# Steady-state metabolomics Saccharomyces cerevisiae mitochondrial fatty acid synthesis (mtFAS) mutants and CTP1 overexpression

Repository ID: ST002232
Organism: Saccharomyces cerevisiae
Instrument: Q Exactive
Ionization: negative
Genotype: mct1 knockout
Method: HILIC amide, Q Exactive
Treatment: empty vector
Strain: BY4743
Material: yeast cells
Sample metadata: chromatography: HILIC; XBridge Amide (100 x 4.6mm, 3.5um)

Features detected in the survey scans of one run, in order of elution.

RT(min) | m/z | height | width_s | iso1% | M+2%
6.26 | 255.935 | 2.5e6 | 7 | 22 | -
6.26 | 210.945 | 8.2e6 | 7 | 3 | 3
6.26 | 348.983 | 3.6e6 | 10 | 13 | -
6.26 | 125.929 | 1.9e6 | 7 | - | -
6.27 | 252.941 | 1.4e6 | 7 | 7 | -
6.30 | 334.013 | 1.4e6 | 11 | - | -
6.34 | 147.067 | 2.4e6 | 10 | 7 | -
6.34 | 116.929 | 1.7e6 | 2 | - | -
6.34 | 89.025 | 3.0e6 | 7 | 4 | -
6.35 | 106.041 | 2.4e6 | 1 | 5 | -
6.36 | 89.025 | 3.0e6 | 1 | - | -
6.36 | 239.987 | 2.0e6 | 7 | 7 | -
6.39 | 89.025 | 2.8e6 | 6 | - | -
6.39 | 98.025 | 1.8e6 | 10 | - | -
6.42 | 176.002 | 2.8e6 | 8 | - | -
6.51 | 135.031 | 1.7e6 | 1 | 7 | -
6.52 | 106.041 | 1.7e6 | 3 | - | -
6.52 | 135.031 | 1.7e6 | 8 | - | -
6.53 | 231.135 | 1.8e6 | 7 | 12 | -
6.60 | 144.103 | 3.0e6 | 9 | 8 | -
6.60 | 385.178 | 2.1e6 | 4 | 19 | -
6.60 | 273.070 | 1.6e6 | 6 | - | -
6.60 | 106.041 | 1.8e6 | 1 | - | -
6.63 | 215.083 | 3.9e6 | 8 | 13 | -
6.63 | 184.010 | 1.6e6 | 40 | - | -
6.66 | 88.041 | 6.8e6 | 3 | 4 | -
6.66 | 318.028 | 5.2e6 | 6 | 14 | 2
6.66 | 437.214 | 1.3e6 | 4 | 21 | 5
6.67 | 146.082 | 2.0e6 | 5 | - | -
6.67 | 243.081 | 1.8e6 | 4 | 10 | 6
6.67 | 217.003 | 3.6e6 | 38 | - | -
6.67 | 246.044 | 2.2e6 | 13 | 12 | 6
6.67 | 336.076 | 3.0e6 | 14 | 14 | 5
6.69 | 201.026 | 4.6e6 | 41 | - | -
6.76 | 245.039 | 1.9e6 | 3 | - | -
6.76 | 146.966 | 1.4e6 | 19 | - | -
6.76 | 407.112 | 1.6e6 | 7 | - | -
6.77 | 172.062 | 6.6e6 | 4 | - | -
6.77 | 98.025 | 1.5e6 | 6 | - | -
6.77 | 164.064 | 1.7e6 | 3 | - | -
6.78 | 317.081 | 3.8e6 | 9 | - | -
6.78 | 74.025 | 5.1e6 | 2 | - | -
6.80 | 109.041 | 6.2e6 | 4 | - | -
6.80 | 111.020 | 5.0e6 | 3 | - | -
6.80 | 280.012 | 1.5e6 | 9 | - | -
6.81 | 205.089 | 1.7e6 | 4 | - | -
6.81 | 445.092 | 3.1e6 | 7 | - | -
6.81 | 132.868 | 6.6e6 | 6 | - | -
6.81 | 228.034 | 2.1e6 | 6 | - | -
6.81 | 173.093 | 1.4e6 | 5 | - | -
6.82 | 288.060 | 4.1e6 | 5 | 14 | -
6.82 | 136.892 | 4.1e6 | 7 | - | -
6.82 | 357.122 | 2.4e6 | 5 | 20 | 29
6.82 | 161.046 | 1.5e6 | 6 | - | -
6.82 | 106.041 | 1.7e6 | 2 | - | -
6.82 | 409.100 | 1.4e6 | 6 | - | -
6.83 | 74.025 | 7.8e6 | 5 | - | -
6.83 | 188.039 | 3.0e6 | 4 | - | -
6.83 | 116.036 | 9.8e6 | 5 | 5 | -
6.83 | 111.020 | 6.9e6 | 2 | - | -
6.83 | 217.119 | 4.4e6 | 5 | 14 | -
6.83 | 136.863 | 1.9e6 | 6 | - | -
6.83 | 187.109 | 1.5e6 | 6 | - | -
6.84 | 408.097 | 6.7e6 | 8 | - | -
6.84 | 445.128 | 6.6e6 | 6 | 24 | -
6.84 | 351.132 | 1.8e6 | 8 | - | -
6.84 | 484.102 | 1.7e6 | 6 | 33 | -
6.84 | 109.041 | 8.6e6 | 3 | - | -
6.84 | 429.154 | 6.4e6 | 5 | 25 | -
6.84 | 115.921 | 4.1e6 | 5 | - | -
6.84 | 134.865 | 3.7e6 | 6 | - | -
6.84 | 155.010 | 3.2e6 | 13 | - | -
6.84 | 332.146 | 2.7e6 | 4 | - | -
6.84 | 390.143 | 2.4e6 | 8 | - | -
6.84 | 100.934 | 2.2e6 | 5 | - | -
6.84 | 463.092 | 2.1e6 | 7 | - | -
6.84 | 261.109 | 2.1e6 | 4 | - | -
6.84 | 672.177 | 1.9e6 | 5 | 41 | 46
6.84 | 633.232 | 1.8e6 | 4 | 53 | 24
6.84 | 428.076 | 1.6e6 | 8 | - | -
6.85 | 116.929 | 8.2e6 | 7 | - | -
6.85 | 157.062 | 5.8e6 | 7 | 10 | -
6.85 | 259.018 | 5.4e6 | 4 | 7 | -
6.85 | 180.067 | 4.7e6 | 6 | 11 | -
6.85 | 241.007 | 4.7e6 | 4 | 14 | -
6.85 | 191.083 | 3.3e6 | 9 | 16 | -
6.85 | 633.165 | 2.0e6 | 5 | 38 | -
6.85 | 447.086 | 1.4e6 | 7 | - | -
6.85 | 272.997 | 6.8e6 | 4 | - | -
6.85 | 204.080 | 3.0e6 | 5 | - | -
6.85 | 406.117 | 2.1e6 | 9 | - | -
6.85 | 594.154 | 2.0e6 | 5 | - | -
6.85 | 244.130 | 1.5e6 | 4 | - | -
6.85 | 467.086 | 1.5e6 | 6 | - | -
6.85 | 407.172 | 1.5e6 | 5 | 27 | -
6.85 | 335.092 | 4.5e6 | 6 | - | -
6.85 | 192.067 | 3.2e6 | 11 | 19 | -
6.85 | 550.149 | 1.9e6 | 7 | - | -
6.85 | 423.089 | 1.7e6 | 5 | 44 | 95
6.86 | 301.104 | 2.2e6 | 5 | 15 | -
6.86 | 75.009 | 2.2e6 | 5 | - | -
6.86 | 385.070 | 1.6e6 | 8 | - | -
6.86 | 239.104 | 1.5e6 | 9 | - | -
6.86 | 242.003 | 7.2e6 | 2 | - | -
6.86 | 424.081 | 5.7e6 | 7 | 29 | 35
6.86 | 589.160 | 4.5e6 | 6 | 34 | 37
6.86 | 103.056 | 3.4e6 | 9 | - | -
6.86 | 667.183 | 3.0e6 | 5 | 57 | 45
6.86 | 383.097 | 1.6e6 | 4 | - | -
6.87 | 165.069 | 2.0e6 | 6 | - | -
6.87 | 422.029 | 1.3e6 | 5 | - | -
6.87 | 96.009 | 1.9e6 | 1 | - | -
6.87 | 431.075 | 1.5e6 | 7 | - | -
6.88 | 142.066 | 5.8e6 | 8 | 14 | -
6.88 | 628.171 | 4.2e6 | 5 | 36 | 46
6.88 | 72.009 | 3.6e6 | 9 | - | -
6.88 | 258.955 | 1.4e6 | 8 | - | -
6.88 | 194.950 | 8.4e6 | 8 | - | -
6.88 | 148.049 | 7.4e6 | 10 | 6 | -
6.88 | 258.949 | 1.5e6 | 7 | - | -
6.88 | 555.176 | 4.5e6 | 5 | - | -
6.88 | 164.065 | 2.7e6 | 2 | - | -
6.88 | 130.082 | 2.3e6 | 1 | - | -
6.88 | 166.079 | 2.1e6 | 9 | - | -
6.88 | 117.054 | 1.6e6 | 7 | - | -
6.89 | 257.950 | 4.6e6 | 8 | - | -
6.89 | 231.077 | 3.7e6 | 9 | - | -
6.89 | 186.056 | 2.3e6 | 8 | - | -
6.89 | 239.940 | 1.5e6 | 5 | - | -
6.89 | 254.956 | 2.9e6 | 8 | - | -
6.89 | 204.080 | 2.5e6 | 3 | - | -
6.89 | 356.159 | 1.6e6 | 4 | - | -
6.89 | 397.091 | 1.5e6 | 6 | - | -
6.90 | 411.107 | 3.3e6 | 6 | - | -
6.90 | 130.082 | 3.8e6 | 1 | - | -
6.90 | 394.091 | 2.3e6 | 4 | - | -
6.90 | 556.178 | 1.7e6 | 5 | - | -
6.91 | 205.089 | 2.1e6 | 2 | - | -
6.91 | 557.171 | 1.8e6 | 5 | 38 | -
6.91 | 96.009 | 4.0e6 | 6 | - | -
6.91 | 351.086 | 2.9e6 | 5 | - | -
6.91 | 338.044 | 2.8e6 | 8 | - | -
6.91 | 594.187 | 2.2e6 | 4 | 34 | -
6.91 | 86.025 | 1.7e6 | 6 | - | -
6.92 | 390.097 | 4.9e6 | 5 | 21 | 47
6.92 | 158.023 | 3.2e6 | 6 | - | -
6.92 | 114.033 | 3.2e6 | 6 | - | -
6.92 | 518.160 | 1.4e6 | 3 | - | -
6.92 | 130.082 | 5.3e6 | 3 | - | -
6.92 | 417.035 | 3.9e6 | 4 | 19 | 49
6.92 | 516.165 | 3.3e6 | 4 | - | -
6.92 | 378.024 | 2.8e6 | 4 | - | -
6.92 | 70.030 | 2.8e6 | 6 | - | -
6.92 | 317.148 | 1.5e6 | 5 | - | -
6.92 | 204.080 | 1.4e6 | 4 | - | -
6.93 | 521.191 | 5.5e6 | 8 | - | -
6.93 | 344.040 | 4.4e6 | 5 | - | -
6.93 | 353.014 | 4.8e6 | 7 | 14 | -
6.93 | 483.182 | 1.4e6 | 8 | - | -
6.93 | 324.024 | 1.4e6 | 5 | - | -
6.94 | 128.030 | 2.4e6 | 2 | - | -
6.94 | 349.034 | 4.0e6 | 5 | - | -
6.94 | 484.176 | 3.2e6 | 5 | - | -
6.94 | 523.187 | 1.9e6 | 6 | 37 | -
6.94 | 130.079 | 1.6e6 | 3 | - | -
6.94 | 129.043 | 1.6e6 | 2 | - | -
6.94 | 351.030 | 1.6e6 | 4 | - | -
6.95 | 482.180 | 5.4e6 | 9 | - | -
6.95 | 346.035 | 1.6e6 | 5 | - | -
6.95 | 388.045 | 4.0e6 | 4 | - | -
6.96 | 129.033 | 3.3e6 | 5 | - | -
6.96 | 390.040 | 2.0e6 | 4 | - | -
6.96 | 82.030 | 1.9e6 | 2 | - | -
6.97 | 146.046 | 1.9e6 | 5 | - | -
6.97 | 257.078 | 1.5e6 | 3 | - | -
6.97 | 317.045 | 8.5e6 | 5 | - | -
6.98 | 295.033 | 2.7e6 | 4 | - | -
6.98 | 82.030 | 1.9e6 | 3 | - | -
6.99 | 298.963 | 7.0e6 | 4 | - | -
6.99 | 522.193 | 1.6e6 | 9 | - | -
6.99 | 279.060 | 4.4e6 | 7 | - | -
6.99 | 297.085 | 2.3e6 | 7 | - | -
6.99 | 378.126 | 1.5e6 | 3 | - | -
7.00 | 316.053 | 2.1e6 | 5 | - | -
7.00 | 412.193 | 1.5e6 | 4 | - | -
7.00 | 230.067 | 1.4e6 | 4 | - | -
7.00 | 319.042 | 1.4e6 | 4 | - | -
7.01 | 287.052 | 1.0e7 | 4 | 16 | -
7.01 | 242.003 | 3.9e6 | 7 | - | -
7.01 | 247.093 | 2.9e6 | 6 | - | -
7.01 | 308.050 | 2.2e6 | 8 | - | -
7.01 | 113.061 | 1.8e6 | 7 | - | -
7.01 | 127.077 | 1.3e6 | 6 | - | -
7.01 | 281.112 | 3.3e6 | 8 | - | -
7.01 | 401.095 | 3.0e6 | 4 | - | -
7.01 | 129.044 | 1.6e6 | 2 | - | -
7.01 | 98.025 | 1.5e6 | 9 | - | -
7.02 | 209.950 | 7.0e6 | 5 | - | -
7.02 | 228.960 | 2.9e6 | 4 | - | -
7.02 | 175.061 | 2.9e6 | 5 | - | -
